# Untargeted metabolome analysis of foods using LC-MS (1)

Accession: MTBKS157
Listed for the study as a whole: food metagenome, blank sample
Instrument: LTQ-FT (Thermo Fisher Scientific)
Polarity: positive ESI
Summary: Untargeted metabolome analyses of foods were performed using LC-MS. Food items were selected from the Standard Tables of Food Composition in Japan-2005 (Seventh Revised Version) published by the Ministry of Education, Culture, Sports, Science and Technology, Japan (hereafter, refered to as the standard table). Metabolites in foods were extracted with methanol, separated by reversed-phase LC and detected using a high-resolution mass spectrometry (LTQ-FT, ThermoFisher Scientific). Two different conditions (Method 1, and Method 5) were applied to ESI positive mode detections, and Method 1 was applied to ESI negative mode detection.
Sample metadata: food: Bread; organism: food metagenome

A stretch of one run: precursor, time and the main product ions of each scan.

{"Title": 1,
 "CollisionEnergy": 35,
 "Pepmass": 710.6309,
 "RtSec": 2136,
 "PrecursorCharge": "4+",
 "peakList": [[649.508, 7], [656.352, 10], [660.759, 7], [684.092, 15], [688.578, 100], [689.790, 7], [692.455, 6], [696.532, 5], [697.556, 5], [799.035, 21], [805.022, 67], [857.117, 5], [869.039, 27], [875.082, 66], [893.013, 5], [893.658, 5], [917.759, 5], [1945.155, 7]]}

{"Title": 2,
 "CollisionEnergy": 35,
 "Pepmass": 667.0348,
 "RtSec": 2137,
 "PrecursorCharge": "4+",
 "peakList": [[627.275, 22], [631.598, 35], [658.368, 3], [659.128, 3], [735.407, 6], [741.353, 40], [773.842, 11], [779.782, 93], [813.115, 5], [835.804, 14], [836.637, 5], [841.006, 7], [841.781, 100], [859.984, 3], [860.624, 8], [861.277, 8], [1995.730, 6], [1997.455, 4]]}

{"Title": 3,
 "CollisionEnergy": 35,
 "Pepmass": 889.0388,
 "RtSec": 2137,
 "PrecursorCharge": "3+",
 "peakList": [[813.333, 19], [841.508, 36], [845.351, 19], [874.736, 22], [877.814, 58], [1047.351, 22], [1048.102, 32], [1101.884, 24], [1102.719, 48], [1110.536, 57], [1111.366, 96], [1159.478, 18], [1168.179, 32], [1169.034, 24], [1218.538, 33], [1219.354, 100], [1972.940, 24], [1988.838, 32]]}

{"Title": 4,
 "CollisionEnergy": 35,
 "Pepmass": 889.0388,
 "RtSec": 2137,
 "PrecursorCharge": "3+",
 "peakList": [[845.474, 27], [874.392, 34], [876.278, 37], [877.703, 76], [996.279, 21], [1047.574, 21], [1101.983, 27], [1102.873, 23], [1110.522, 56], [1111.290, 74], [1168.683, 43], [1218.545, 29], [1219.360, 69], [1890.737, 21], [1902.867, 39], [1908.684, 57], [1992.853, 77], [1997.236, 100]]}

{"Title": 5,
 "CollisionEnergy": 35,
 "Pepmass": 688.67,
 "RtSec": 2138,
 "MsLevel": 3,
 "peakList": [[285.376, 29], [339.331, 37], [403.334, 24], [484.108, 87], [525.886, 27], [595.996, 23], [603.814, 80], [604.528, 25], [607.263, 25], [614.263, 29], [623.852, 33], [649.704, 100], [651.648, 47], [656.629, 60], [667.674, 49], [671.207, 26], [675.084, 42], [677.446, 26]]}

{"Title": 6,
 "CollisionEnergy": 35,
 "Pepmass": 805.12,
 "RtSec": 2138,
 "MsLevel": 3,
 "peakList": [[444.933, 4], [492.136, 3], [492.757, 5], [657.303, 4], [706.566, 18], [707.489, 3], [732.481, 5], [734.933, 4], [736.426, 3], [743.276, 5], [751.318, 4], [755.408, 4], [777.081, 57], [781.312, 4], [787.086, 100], [792.858, 5]]}

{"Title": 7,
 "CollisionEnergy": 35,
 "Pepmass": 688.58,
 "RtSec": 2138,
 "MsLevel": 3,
 "peakList": [[308.665, 11], [338.807, 6], [353.859, 32], [389.420, 5], [394.090, 25], [474.432, 22], [483.978, 49], [484.892, 9], [489.372, 4], [492.457, 19], [501.834, 30], [585.229, 17], [628.377, 25], [649.701, 100], [651.255, 8], [656.588, 57], [663.372, 20], [676.937, 15]]}

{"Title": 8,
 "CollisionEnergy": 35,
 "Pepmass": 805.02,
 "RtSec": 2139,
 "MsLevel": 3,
 "peakList": [[530.374, 13], [680.718, 6], [692.569, 22], [732.153, 15], [736.614, 11], [742.688, 3], [750.852, 7], [765.224, 4], [777.132, 52], [779.764, 3], [780.902, 39], [787.042, 100], [788.392, 14], [793.370, 31]]}

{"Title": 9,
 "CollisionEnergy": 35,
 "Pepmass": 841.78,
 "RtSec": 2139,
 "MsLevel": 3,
 "peakList": [[722.143, 9], [735.410, 14], [736.050, 7], [741.281, 58], [742.124, 11], [745.857, 9], [761.555, 9], [764.979, 15], [792.391, 11], [797.724, 26], [815.565, 13], [820.981, 10], [824.731, 32], [826.358, 27], [827.195, 8], [829.314, 29], [830.153, 100], [830.962, 22]]}

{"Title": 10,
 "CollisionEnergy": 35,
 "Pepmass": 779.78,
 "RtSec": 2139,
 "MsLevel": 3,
 "peakList": [[601.099, 6], [693.474, 32], [694.225, 6], [697.191, 6], [698.900, 45], [699.700, 11], [702.959, 13], [720.593, 6], [729.333, 7], [730.978, 8], [735.404, 52], [736.096, 27], [741.070, 100], [741.812, 32], [764.035, 8], [767.224, 20], [768.112, 44], [769.878, 8]]}

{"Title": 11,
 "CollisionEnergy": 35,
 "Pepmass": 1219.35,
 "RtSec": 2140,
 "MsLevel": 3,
 "peakList": [[905.141, 15], [906.486, 17], [925.155, 19], [933.103, 25], [960.549, 19], [982.640, 26], [987.581, 31], [996.250, 100], [997.180, 18], [1047.571, 18], [1133.872, 15], [1138.601, 14], [1153.708, 15], [1175.280, 21], [1187.746, 25], [1196.657, 20], [1200.645, 24], [1201.446, 37]]}

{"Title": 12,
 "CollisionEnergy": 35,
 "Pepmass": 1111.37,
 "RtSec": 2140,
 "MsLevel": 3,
 "peakList": [[782.903, 21], [906.156, 19], [919.521, 20], [951.310, 32], [991.063, 16], [996.052, 100], [997.130, 25], [1008.190, 18], [1022.916, 18], [1029.953, 20], [1032.684, 25], [1039.260, 50], [1040.130, 16], [1048.095, 55], [1054.053, 20], [1093.144, 75], [1094.109, 47], [1102.124, 55]]}

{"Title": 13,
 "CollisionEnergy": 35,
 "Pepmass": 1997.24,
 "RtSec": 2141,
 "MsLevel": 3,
 "peakList": [[1806.000, 13], [1811.758, 22], [1817.299, 17], [1855.317, 34], [1894.561, 64], [1904.588, 38], [1951.459, 14], [1952.908, 29], [1954.956, 20], [1961.142, 15], [1961.952, 15], [1965.791, 79], [1971.746, 31], [1972.885, 100], [1979.490, 20], [1983.748, 26], [1985.406, 33], [1987.620, 83]]}

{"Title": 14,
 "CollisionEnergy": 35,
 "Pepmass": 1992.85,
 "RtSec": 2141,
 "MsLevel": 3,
 "peakList": [[1907.093, 7], [1910.961, 6], [1931.160, 4], [1968.563, 3], [1969.762, 4], [1971.730, 4], [1975.110, 4], [1976.076, 100]]}

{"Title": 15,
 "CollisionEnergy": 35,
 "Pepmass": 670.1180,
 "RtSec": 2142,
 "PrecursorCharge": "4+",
 "peakList": [[428.274, 3], [563.458, 3], [587.668, 5], [609.137, 6], [615.880, 12], [620.169, 5], [643.595, 8], [648.009, 100], [648.924, 5], [751.006, 64], [812.336, 9], [821.071, 73], [863.711, 6], [1923.742, 5], [1991.596, 6], [1994.803, 7], [1996.709, 5], [1997.886, 9]]}

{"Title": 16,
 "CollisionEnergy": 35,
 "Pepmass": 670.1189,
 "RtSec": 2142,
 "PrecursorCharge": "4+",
 "peakList": [[428.289, 3], [587.874, 3], [609.026, 5], [615.968, 13], [620.238, 6], [643.535, 5], [648.124, 100], [751.065, 64], [811.972, 5], [812.769, 5], [821.121, 68], [863.894, 6], [1920.101, 4], [1962.919, 3], [1984.727, 10], [1990.172, 3]]}

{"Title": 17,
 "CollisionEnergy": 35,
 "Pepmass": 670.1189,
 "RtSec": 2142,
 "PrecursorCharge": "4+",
 "peakList": [[608.990, 5], [615.790, 10], [620.201, 5], [643.380, 4], [647.937, 100], [648.932, 3], [750.894, 56], [812.021, 6], [820.949, 60], [863.690, 8], [1947.703, 4], [1971.434, 28], [1980.494, 8], [1983.462, 13]]}

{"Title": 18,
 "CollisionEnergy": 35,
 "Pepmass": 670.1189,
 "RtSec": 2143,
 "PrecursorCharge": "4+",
 "peakList": [[587.790, 5], [609.126, 6], [616.132, 11], [620.541, 4], [643.579, 5], [648.152, 100], [751.123, 60], [812.412, 6], [821.220, 67], [863.885, 8], [1961.397, 4]]}

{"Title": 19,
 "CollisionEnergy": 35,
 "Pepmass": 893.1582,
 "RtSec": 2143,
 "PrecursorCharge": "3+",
 "peakList": [[682.122, 93], [820.926, 17], [839.537, 23], [863.435, 18], [864.125, 28], [920.658, 18], [1018.069, 23], [1018.759, 33], [1060.450, 18], [1074.865, 37], [1124.372, 17], [1125.590, 35], [1126.452, 30], [1231.007, 29], [1231.743, 27], [1315.669, 100], [1316.735, 69], [1982.770, 20]]}

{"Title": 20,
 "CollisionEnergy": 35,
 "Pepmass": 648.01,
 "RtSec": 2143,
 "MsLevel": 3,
 "peakList": [[211.007, 5], [339.331, 13], [370.894, 8], [378.886, 4], [420.314, 25], [483.956, 36], [544.454, 20], [563.447, 24], [584.252, 21], [587.732, 36], [608.917, 59], [609.607, 8], [615.800, 100], [616.652, 4], [617.677, 4], [620.268, 19], [621.391, 5], [625.363, 7]]}

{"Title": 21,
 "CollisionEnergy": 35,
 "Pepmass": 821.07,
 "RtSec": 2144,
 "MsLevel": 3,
 "peakList": [[643.435, 20], [682.014, 17], [699.188, 13], [706.722, 19], [725.129, 11], [736.862, 10], [750.722, 9], [755.487, 15], [762.205, 14], [777.507, 9], [783.040, 23], [784.191, 8], [787.217, 9], [788.414, 10], [795.717, 31], [804.529, 11], [806.248, 12], [811.717, 100]]}

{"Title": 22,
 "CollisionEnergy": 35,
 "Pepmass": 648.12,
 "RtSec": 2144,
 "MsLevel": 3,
 "peakList": [[339.252, 15], [411.174, 7], [420.304, 8], [420.904, 5], [475.678, 5], [483.767, 20], [484.445, 10], [487.349, 10], [544.485, 13], [563.561, 12], [584.105, 13], [587.652, 43], [588.749, 5], [609.137, 46], [611.372, 5], [615.988, 100], [616.802, 7], [619.969, 20]]}

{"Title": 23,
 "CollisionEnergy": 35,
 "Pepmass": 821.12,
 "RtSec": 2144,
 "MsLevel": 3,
 "peakList": [[643.500, 23], [698.728, 10], [734.269, 28], [739.246, 12], [755.910, 21], [757.210, 11], [764.323, 16], [774.142, 12], [777.189, 13], [783.231, 11], [784.449, 12], [788.053, 25], [795.789, 13], [798.221, 10], [803.069, 13], [803.922, 17], [806.033, 12], [811.620, 100]]}

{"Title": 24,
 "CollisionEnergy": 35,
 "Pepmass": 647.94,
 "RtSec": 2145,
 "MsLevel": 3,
 "peakList": [[339.284, 7], [420.223, 19], [483.916, 56], [487.280, 5], [530.783, 11], [542.385, 10], [544.324, 8], [563.406, 21], [584.173, 42], [587.603, 25], [596.582, 6], [604.255, 18], [608.978, 50], [615.774, 100], [616.844, 12], [620.266, 18], [621.368, 6], [643.317, 5]]}

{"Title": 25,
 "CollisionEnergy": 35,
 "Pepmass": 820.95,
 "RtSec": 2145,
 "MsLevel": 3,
 "peakList": [[509.623, 24], [624.466, 25], [643.233, 39], [681.588, 49], [706.938, 38], [724.968, 28], [734.319, 73], [749.306, 30], [753.937, 25], [762.113, 28], [773.388, 31], [783.319, 45], [795.665, 49], [797.351, 42], [803.229, 39], [805.751, 27], [809.374, 51], [811.578, 100]]}

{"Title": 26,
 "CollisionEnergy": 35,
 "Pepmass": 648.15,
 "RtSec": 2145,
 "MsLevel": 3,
 "peakList": [[339.161, 20], [483.964, 54], [487.696, 11], [509.014, 5], [541.512, 4], [563.542, 16], [581.874, 4], [584.005, 13], [587.814, 20], [588.685, 7], [598.103, 6], [609.120, 100], [610.029, 3], [615.638, 20], [616.241, 76], [617.034, 6], [620.366, 12], [625.392, 6]]}

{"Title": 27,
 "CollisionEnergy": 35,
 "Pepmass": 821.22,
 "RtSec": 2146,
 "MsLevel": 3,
 "peakList": [[643.376, 15], [682.115, 16], [706.984, 19], [734.813, 14], [739.223, 16], [744.890, 20], [749.728, 31], [755.520, 14], [757.578, 16], [777.380, 19], [778.067, 14], [783.504, 20], [787.198, 13], [788.394, 18], [795.896, 14], [803.706, 21], [811.502, 100], [812.171, 44]]}

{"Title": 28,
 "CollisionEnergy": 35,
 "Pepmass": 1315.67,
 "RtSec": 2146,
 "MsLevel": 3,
 "peakList": [[480.183, 29], [668.764, 12], [723.333, 14], [756.680, 13], [757.374, 69], [774.584, 19], [812.590, 13], [830.503, 13], [871.428, 15], [888.363, 16], [1055.435, 25], [1081.746, 24], [1198.626, 15], [1226.600, 37], [1244.573, 40], [1273.700, 13], [1298.259, 100], [1298.961, 16]]}

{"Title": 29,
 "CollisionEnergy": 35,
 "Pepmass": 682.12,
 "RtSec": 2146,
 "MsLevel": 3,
 "peakList": [[235.056, 36], [467.926, 21], [512.549, 13], [550.530, 14], [567.880, 19], [574.475, 41], [576.422, 13], [577.574, 42], [583.974, 86], [611.458, 20], [621.293, 11], [629.228, 13], [633.392, 20], [643.195, 25], [652.479, 12], [664.240, 39], [667.686, 18], [673.192, 100]]}

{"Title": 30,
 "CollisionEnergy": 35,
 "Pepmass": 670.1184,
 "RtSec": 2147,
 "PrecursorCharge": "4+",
 "peakList": [[587.752, 4], [608.913, 4], [615.910, 9], [620.163, 4], [643.492, 5], [648.007, 100], [750.999, 64], [812.047, 9], [821.025, 57], [863.779, 6], [1998.918, 8]]}

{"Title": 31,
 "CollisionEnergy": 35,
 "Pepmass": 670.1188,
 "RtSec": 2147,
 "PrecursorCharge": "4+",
 "peakList": [[428.267, 3], [609.020, 4], [615.901, 9], [620.202, 6], [643.426, 4], [648.116, 100], [751.070, 65], [812.264, 6], [821.177, 60], [863.698, 5], [1929.990, 5]]}

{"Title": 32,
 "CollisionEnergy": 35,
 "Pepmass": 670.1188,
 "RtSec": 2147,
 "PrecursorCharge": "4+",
 "peakList": [[587.797, 5], [609.017, 6], [615.819, 10], [620.142, 5], [643.417, 3], [647.922, 100], [648.728, 8], [750.900, 71], [811.923, 9], [820.935, 67], [863.603, 3], [1908.037, 7], [1982.429, 6]]}

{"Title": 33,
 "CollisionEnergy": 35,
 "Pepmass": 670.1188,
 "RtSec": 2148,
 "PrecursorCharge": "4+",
 "peakList": [[587.804, 6], [609.236, 6], [616.037, 14], [620.468, 7], [643.599, 3], [648.147, 100], [751.109, 56], [812.250, 8], [821.244, 65], [863.762, 7], [1967.620, 11]]}

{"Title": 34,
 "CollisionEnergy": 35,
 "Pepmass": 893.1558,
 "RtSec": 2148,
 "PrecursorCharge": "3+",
 "peakList": [[643.418, 19], [682.091, 70], [682.931, 22], [839.529, 33], [863.865, 54], [1018.349, 53], [1060.500, 28], [1074.556, 16], [1075.416, 23], [1124.564, 35], [1125.712, 30], [1126.491, 22], [1230.984, 35], [1231.722, 22], [1315.686, 100], [1316.750, 53], [1950.404, 52], [1972.370, 37]]}

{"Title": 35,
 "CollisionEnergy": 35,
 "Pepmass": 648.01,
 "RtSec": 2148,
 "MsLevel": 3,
 "peakList": [[284.895, 7], [339.286, 27], [406.051, 12], [420.819, 16], [483.745, 48], [484.439, 17], [487.352, 8], [532.235, 10], [541.547, 13], [558.915, 7], [563.329, 40], [564.992, 8], [584.174, 42], [587.695, 44], [589.883, 10], [608.994, 100], [616.024, 95], [620.422, 38]]}

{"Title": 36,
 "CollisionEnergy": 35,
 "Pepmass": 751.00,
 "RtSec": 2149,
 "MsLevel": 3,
 "peakList": [[464.127, 11], [642.845, 11], [643.633, 8], [680.041, 18], [683.043, 8], [685.683, 20], [691.911, 15], [694.287, 13], [698.433, 9], [703.915, 11], [706.562, 100], [709.239, 9], [717.097, 9], [718.377, 11], [726.034, 14], [734.036, 20], [738.641, 16], [741.724, 10]]}

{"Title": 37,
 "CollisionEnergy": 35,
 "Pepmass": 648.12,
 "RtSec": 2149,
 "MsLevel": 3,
 "peakList": [[339.285, 15], [483.790, 16], [484.418, 9], [487.734, 10], [541.750, 20], [563.347, 51], [574.000, 10], [583.318, 9], [587.643, 25], [588.297, 10], [608.885, 29], [609.710, 15], [611.047, 6], [611.890, 6], [615.911, 100], [616.960, 10], [620.276, 30], [621.171, 13]]}

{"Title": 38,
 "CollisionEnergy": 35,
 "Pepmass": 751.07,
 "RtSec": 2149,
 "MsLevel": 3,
 "peakList": [[593.717, 6], [642.024, 6], [643.279, 15], [647.565, 8], [664.227, 11], [674.326, 8], [682.046, 7], [694.497, 9], [697.416, 10], [701.521, 15], [706.605, 100], [708.515, 6], [711.818, 7], [717.981, 20], [733.360, 7], [734.226, 6], [739.383, 9], [741.621, 14]]}

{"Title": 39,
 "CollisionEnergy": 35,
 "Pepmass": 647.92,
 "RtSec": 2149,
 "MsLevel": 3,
 "peakList": [[322.453, 4], [337.643, 5], [339.009, 8], [483.880, 22], [494.888, 9], [558.637, 6], [563.303, 59], [582.649, 5], [584.271, 13], [587.812, 32], [589.227, 6], [604.336, 5], [608.990, 55], [610.049, 8], [613.915, 7], [615.824, 100], [617.421, 5], [620.168, 28]]}

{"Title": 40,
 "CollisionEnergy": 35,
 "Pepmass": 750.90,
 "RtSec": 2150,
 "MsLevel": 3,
 "peakList": [[420.228, 10], [594.503, 8], [603.569, 10], [643.778, 10], [660.728, 11], [680.128, 7], [694.304, 10], [697.781, 24], [701.209, 23], [702.607, 11], [706.345, 100], [707.008, 18], [708.083, 9], [717.861, 24], [719.053, 10], [731.575, 9], [735.542, 13], [741.706, 15]]}

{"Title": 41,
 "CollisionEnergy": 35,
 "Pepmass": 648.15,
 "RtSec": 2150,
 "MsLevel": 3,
 "peakList": [[339.319, 24], [406.269, 13], [411.416, 13], [420.152, 12], [483.763, 80], [487.646, 20], [530.991, 10], [544.501, 12], [563.424, 78], [584.116, 38], [587.698, 45], [588.694, 9], [609.201, 99], [609.915, 12], [611.826, 15], [616.030, 100], [620.009, 9], [622.836, 10]]}

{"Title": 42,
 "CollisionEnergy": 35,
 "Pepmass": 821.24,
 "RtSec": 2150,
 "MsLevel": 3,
 "peakList": [[643.482, 12], [681.707, 12], [682.426, 9], [683.196, 9], [726.747, 8], [734.374, 10], [744.976, 10], [749.538, 13], [755.568, 19], [764.493, 14], [773.823, 16], [777.463, 10], [783.528, 9], [788.136, 37], [797.895, 8], [803.660, 13], [805.469, 31], [811.807, 100]]}

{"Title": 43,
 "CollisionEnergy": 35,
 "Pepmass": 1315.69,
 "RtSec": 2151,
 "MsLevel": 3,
 "peakList": [[563.998, 20], [660.578, 36], [679.409, 16], [740.552, 27], [757.397, 80], [812.790, 26], [844.428, 29], [853.163, 24], [871.486, 15], [888.450, 36], [1003.542, 19], [1055.771, 20], [1226.820, 58], [1227.723, 16], [1244.661, 67], [1281.136, 16], [1298.299, 100], [1299.120, 31]]}

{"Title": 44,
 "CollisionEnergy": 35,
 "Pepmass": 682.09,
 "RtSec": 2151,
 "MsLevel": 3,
 "peakList": [[226.327, 16], [428.464, 29], [474.342, 19], [530.620, 34], [539.394, 15], [565.980, 37], [574.942, 95], [584.176, 57], [610.867, 19], [617.539, 22], [621.485, 31], [623.802, 45], [632.404, 59], [643.344, 17], [647.338, 33], [656.350, 60], [668.342, 28], [673.344, 100]]}

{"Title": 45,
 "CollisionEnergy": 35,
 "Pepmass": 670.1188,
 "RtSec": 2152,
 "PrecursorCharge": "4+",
 "peakList": [[587.496, 4], [608.996, 5], [615.935, 14], [620.346, 3], [643.566, 4], [647.983, 100], [649.093, 7], [655.976, 5], [750.970, 74], [811.922, 6], [812.656, 4], [821.056, 65], [863.777, 7], [1893.946, 6], [1927.433, 4], [1973.725, 5], [1981.937, 5], [1990.978, 4]]}

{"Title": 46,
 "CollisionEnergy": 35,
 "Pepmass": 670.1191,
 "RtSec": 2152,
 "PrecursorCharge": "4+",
 "peakList": [[587.889, 3], [608.951, 4], [616.014, 16], [620.409, 5], [643.640, 3], [648.097, 100], [751.060, 65], [811.965, 8], [812.667, 4], [821.135, 59], [1926.066, 4], [1947.271, 8], [1982.716, 3], [1997.897, 5]]}

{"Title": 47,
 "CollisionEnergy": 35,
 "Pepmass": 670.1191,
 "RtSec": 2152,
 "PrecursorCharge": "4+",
 "peakList": [[587.585, 5], [608.940, 4], [615.887, 10], [620.056, 3], [643.320, 4], [647.895, 100], [648.889, 8], [653.242, 3], [655.779, 3], [660.019, 6], [750.871, 63], [811.988, 10], [820.907, 56], [863.634, 4], [1863.257, 3], [1953.948, 4], [1959.743, 14], [1997.425, 9]]}

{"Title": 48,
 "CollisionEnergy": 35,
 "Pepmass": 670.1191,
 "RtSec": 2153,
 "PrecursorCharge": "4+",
 "peakList": [[563.468, 4], [587.901, 4], [609.480, 3], [616.077, 15], [620.106, 4], [620.707, 4], [643.468, 5], [648.195, 100], [751.135, 61], [812.323, 9], [821.197, 63], [863.689, 4], [1879.010, 4], [1973.745, 9]]}

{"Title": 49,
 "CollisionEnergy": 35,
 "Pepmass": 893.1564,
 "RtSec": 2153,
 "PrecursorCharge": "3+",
 "peakList": [[643.409, 14], [682.235, 86], [811.927, 16], [839.562, 21], [863.784, 41], [1017.981, 24], [1018.742, 49], [1060.520, 15], [1074.900, 33], [1124.396, 30], [1125.809, 40], [1231.024, 28], [1231.838, 27], [1315.653, 100], [1316.685, 42], [1962.315, 14], [1966.211, 21], [1995.297, 24]]}

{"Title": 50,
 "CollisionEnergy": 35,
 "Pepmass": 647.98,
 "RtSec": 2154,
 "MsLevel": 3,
 "peakList": [[406.006, 12], [420.283, 7], [428.414, 5], [483.984, 15], [506.692, 4], [508.788, 11], [558.767, 3], [587.918, 35], [609.050, 52], [610.837, 10], [616.063, 100], [638.799, 4], [642.865, 14]]}

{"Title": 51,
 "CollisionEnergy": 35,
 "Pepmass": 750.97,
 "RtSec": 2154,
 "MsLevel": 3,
 "peakList": [[406.397, 10], [524.707, 12], [579.920, 11], [640.891, 13], [658.417, 10], [664.422, 18], [669.900, 15], [695.232, 17], [698.499, 16], [706.385, 100], [707.079, 47], [712.119, 21], [717.556, 45], [718.435, 28], [725.619, 12], [733.380, 28], [739.155, 16], [741.753, 24]]}

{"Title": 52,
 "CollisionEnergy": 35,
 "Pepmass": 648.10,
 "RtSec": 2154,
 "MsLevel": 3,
 "peakList": [[339.299, 16], [420.256, 10], [483.978, 15], [541.690, 11], [558.857, 11], [563.188, 14], [563.839, 16], [574.588, 12], [580.755, 12], [584.318, 28], [587.480, 16], [604.368, 4], [609.420, 19], [613.965, 7], [616.032, 100], [616.721, 10], [618.774, 5], [620.499, 13]]}

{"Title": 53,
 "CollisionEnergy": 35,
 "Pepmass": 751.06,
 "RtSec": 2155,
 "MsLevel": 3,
 "peakList": [[261.936, 31], [585.332, 34], [624.665, 17], [680.211, 22], [685.325, 19], [694.668, 23], [706.209, 100], [706.988, 62], [707.606, 20], [709.379, 25], [713.039, 18], [713.893, 28], [714.936, 18], [724.444, 18], [725.543, 31], [727.520, 20], [729.643, 15], [733.102, 16]]}

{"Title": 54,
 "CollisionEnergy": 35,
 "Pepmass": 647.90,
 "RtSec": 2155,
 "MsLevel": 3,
 "peakList": [[339.193, 15], [420.272, 4], [481.435, 8], [483.747, 28], [487.725, 11], [541.609, 10], [556.379, 10], [563.368, 60], [583.037, 15], [587.664, 32], [588.535, 3], [605.836, 4], [609.031, 61], [611.283, 17], [615.769, 100], [629.575, 5], [633.818, 13]]}

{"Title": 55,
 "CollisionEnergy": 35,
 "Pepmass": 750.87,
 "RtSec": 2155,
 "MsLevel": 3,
 "peakList": [[594.452, 9], [621.442, 5], [622.636, 9], [624.438, 4], [643.278, 13], [664.704, 4], [686.804, 5], [697.204, 8], [706.446, 100], [707.252, 5], [708.005, 13], [712.110, 16], [713.103, 11], [714.436, 8], [734.149, 6], [735.533, 17], [738.878, 9], [741.193, 7]]}

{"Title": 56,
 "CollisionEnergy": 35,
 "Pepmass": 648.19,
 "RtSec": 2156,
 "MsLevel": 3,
 "peakList": [[339.277, 28], [370.976, 18], [420.344, 35], [484.052, 34], [487.168, 14], [530.632, 23], [532.497, 13], [541.694, 17], [551.696, 9], [559.154, 14], [563.373, 58], [584.631, 14], [587.915, 56], [609.008, 100], [613.945, 20], [616.239, 77], [620.530, 21], [638.129, 26]]}

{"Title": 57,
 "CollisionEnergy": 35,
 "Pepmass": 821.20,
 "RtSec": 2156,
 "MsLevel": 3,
 "peakList": [[642.654, 15], [644.637, 21], [681.879, 43], [682.526, 17], [707.432, 17], [738.911, 14], [750.805, 31], [755.864, 33], [764.823, 16], [768.332, 18], [783.637, 36], [787.261, 28], [788.026, 19], [797.706, 32], [802.762, 15], [806.121, 17], [809.051, 15], [811.735, 100]]}

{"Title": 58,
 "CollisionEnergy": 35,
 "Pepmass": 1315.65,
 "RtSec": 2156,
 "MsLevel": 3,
 "peakList": [[627.296, 39], [660.710, 20], [739.924, 17], [740.709, 24], [757.594, 71], [872.578, 16], [889.655, 27], [1013.477, 27], [1055.734, 58], [1098.333, 22], [1163.476, 19], [1172.766, 22], [1209.221, 18], [1226.472, 47], [1244.953, 100], [1270.797, 17], [1297.651, 22], [1298.880, 99]]}

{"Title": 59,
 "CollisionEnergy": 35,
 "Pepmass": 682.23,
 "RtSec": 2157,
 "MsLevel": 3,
 "peakList": [[243.135, 4], [467.268, 12], [524.083, 7], [530.475, 11], [568.028, 7], [584.059, 43], [591.956, 11], [597.049, 10], [616.762, 8], [668.092, 6], [673.483, 100], [674.299, 18]]}

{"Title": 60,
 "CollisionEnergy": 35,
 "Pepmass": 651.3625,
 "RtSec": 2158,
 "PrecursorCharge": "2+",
 "peakList": [[247.058, 17], [440.485, 5], [541.487, 5], [612.423, 23], [623.146, 4], [627.184, 3], [633.207, 8], [634.356, 3], [638.648, 5], [690.362, 19], [761.390, 6], [780.388, 3], [862.376, 7], [975.359, 6], [984.702, 4], [1055.600, 100], [1056.543, 14]]}

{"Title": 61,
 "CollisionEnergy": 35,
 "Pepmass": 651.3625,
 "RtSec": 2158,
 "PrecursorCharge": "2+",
 "peakList": [[247.117, 16], [440.276, 4], [541.367, 5], [612.410, 25], [613.550, 7], [616.113, 4], [623.818, 3], [633.943, 8], [641.434, 5], [690.370, 18], [691.419, 4], [761.335, 6], [796.713, 4], [862.348, 5], [975.497, 8], [1055.628, 100], [1056.700, 46], [1057.630, 5]]}

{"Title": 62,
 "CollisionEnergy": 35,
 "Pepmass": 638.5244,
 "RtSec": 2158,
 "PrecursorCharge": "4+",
 "peakList": [[598.513, 18], [602.857, 28], [609.906, 7], [629.103, 13], [702.936, 28], [741.356, 79], [764.799, 13], [797.963, 7], [803.360, 100], [813.279, 10], [822.060, 9], [822.719, 15], [1053.820, 6], [1883.982, 11], [1915.867, 17], [1954.481, 9], [1959.964, 13], [1976.253, 16]]}

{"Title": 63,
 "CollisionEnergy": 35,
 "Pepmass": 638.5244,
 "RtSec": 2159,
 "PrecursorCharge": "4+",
 "peakList": [[584.441, 5], [598.619, 24], [602.931, 41], [609.944, 10], [629.110, 7], [702.921, 26], [703.677, 6], [708.281, 8], [741.402, 100], [742.212, 15], [797.750, 8], [803.260, 85], [803.896, 52], [813.193, 12], [822.403, 19], [1959.591, 21], [1964.515, 18], [1990.700, 6]]}

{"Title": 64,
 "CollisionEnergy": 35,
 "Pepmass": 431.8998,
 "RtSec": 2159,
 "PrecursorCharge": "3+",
 "peakList": [[377.362, 4], [383.075, 55], [393.780, 3], [417.161, 5], [508.080, 4], [516.618, 8], [525.537, 43], [565.545, 17], [574.080, 100], [575.020, 4], [581.454, 4]]}

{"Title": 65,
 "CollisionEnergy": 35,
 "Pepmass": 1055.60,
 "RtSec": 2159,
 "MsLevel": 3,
 "peakList": [[537.197, 8], [598.348, 6], [612.561, 7], [683.517, 9], [739.413, 9], [752.547, 8], [784.534, 12], [810.639, 6], [841.567, 7], [857.560, 6], [883.749, 19], [956.629, 9], [1001.386, 7], [1007.428, 8], [1019.606, 44], [1027.483, 11], [1037.512, 100], [1038.155, 8]]}

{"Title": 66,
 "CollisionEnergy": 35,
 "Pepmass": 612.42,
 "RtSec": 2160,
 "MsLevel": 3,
 "peakList": [[267.772, 6], [299.447, 6], [367.316, 16], [380.278, 18], [382.391, 8], [385.273, 13], [464.562, 5], [465.812, 8], [484.343, 5], [499.467, 12], [511.262, 11], [539.499, 7], [551.642, 6], [568.480, 14], [576.537, 5], [577.490, 11], [584.360, 34], [594.485, 100]]}

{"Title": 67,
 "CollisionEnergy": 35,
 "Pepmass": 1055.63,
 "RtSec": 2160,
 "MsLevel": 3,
 "peakList": [[562.424, 6], [612.589, 7], [683.584, 9], [734.351, 6], [752.576, 6], [770.631, 18], [784.491, 7], [810.554, 8], [828.539, 9], [841.130, 6], [883.576, 17], [938.503, 8], [1009.432, 8], [1010.636, 7], [1011.739, 15], [1019.526, 30], [1027.560, 28], [1037.537, 100]]}

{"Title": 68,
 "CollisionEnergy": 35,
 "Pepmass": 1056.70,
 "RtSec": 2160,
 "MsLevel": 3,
 "peakList": [[541.334, 7], [581.523, 7], [636.355, 6], [653.080, 7], [684.534, 9], [722.156, 7], [743.294, 8], [767.608, 6], [785.438, 8], [810.281, 12], [836.154, 8], [884.789, 12], [943.681, 7], [1020.653, 68], [1021.515, 9], [1028.105, 15], [1028.797, 18], [1038.625, 100]]}

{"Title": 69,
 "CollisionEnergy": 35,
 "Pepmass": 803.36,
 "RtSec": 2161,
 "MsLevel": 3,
 "peakList": [[622.472, 33], [638.928, 13], [661.226, 16], [699.147, 10], [703.093, 91], [706.494, 14], [749.296, 13], [750.112, 33], [753.406, 25], [755.875, 11], [759.069, 100], [759.993, 14], [765.204, 45], [769.662, 12], [770.712, 14], [791.630, 53], [792.372, 52], [794.600, 16]]}

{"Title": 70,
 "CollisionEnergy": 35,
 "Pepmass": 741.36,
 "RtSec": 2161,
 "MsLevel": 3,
 "peakList": [[540.486, 4], [595.055, 4], [600.769, 5], [613.835, 8], [622.462, 10], [632.568, 6], [654.948, 10], [660.815, 35], [665.047, 17], [677.975, 8], [683.996, 9], [687.462, 8], [690.986, 5], [693.766, 11], [697.025, 18], [703.057, 100], [726.346, 10], [732.202, 4]]}

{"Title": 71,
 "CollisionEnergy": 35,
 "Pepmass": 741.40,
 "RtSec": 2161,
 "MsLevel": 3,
 "peakList": [[600.406, 11], [622.568, 20], [641.664, 7], [660.939, 25], [664.374, 5], [665.146, 14], [682.826, 8], [684.268, 16], [685.960, 5], [691.349, 10], [693.582, 19], [696.918, 48], [697.851, 14], [702.690, 71], [703.294, 100], [704.145, 5], [712.571, 6], [732.217, 8]]}

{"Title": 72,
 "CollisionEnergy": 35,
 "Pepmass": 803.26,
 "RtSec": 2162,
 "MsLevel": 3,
 "peakList": [[359.137, 9], [655.013, 14], [659.141, 14], [664.439, 15], [670.787, 10], [690.928, 10], [697.162, 19], [702.945, 100], [733.748, 10], [753.370, 49], [758.563, 28], [759.539, 75], [764.683, 15], [765.310, 78], [777.660, 11], [791.624, 94], [792.786, 12], [794.083, 9]]}

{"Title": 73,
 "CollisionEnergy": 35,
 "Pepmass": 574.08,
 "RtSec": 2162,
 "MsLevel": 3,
 "peakList": [[198.979, 5], [227.063, 28], [326.273, 14], [344.435, 7], [445.089, 13], [458.999, 10], [460.886, 30], [473.204, 6], [474.737, 5], [485.388, 5], [489.525, 5], [493.884, 9], [499.337, 33], [507.880, 90], [516.823, 24], [525.656, 7], [565.396, 93], [566.064, 100]]}

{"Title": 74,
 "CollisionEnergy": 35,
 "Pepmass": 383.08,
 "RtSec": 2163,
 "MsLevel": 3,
 "peakList": [[199.163, 26], [214.090, 5], [226.896, 9], [249.177, 3], [309.288, 12], [326.441, 21], [339.687, 6], [353.675, 35], [361.810, 67], [365.165, 7], [367.971, 48], [371.700, 100]]}
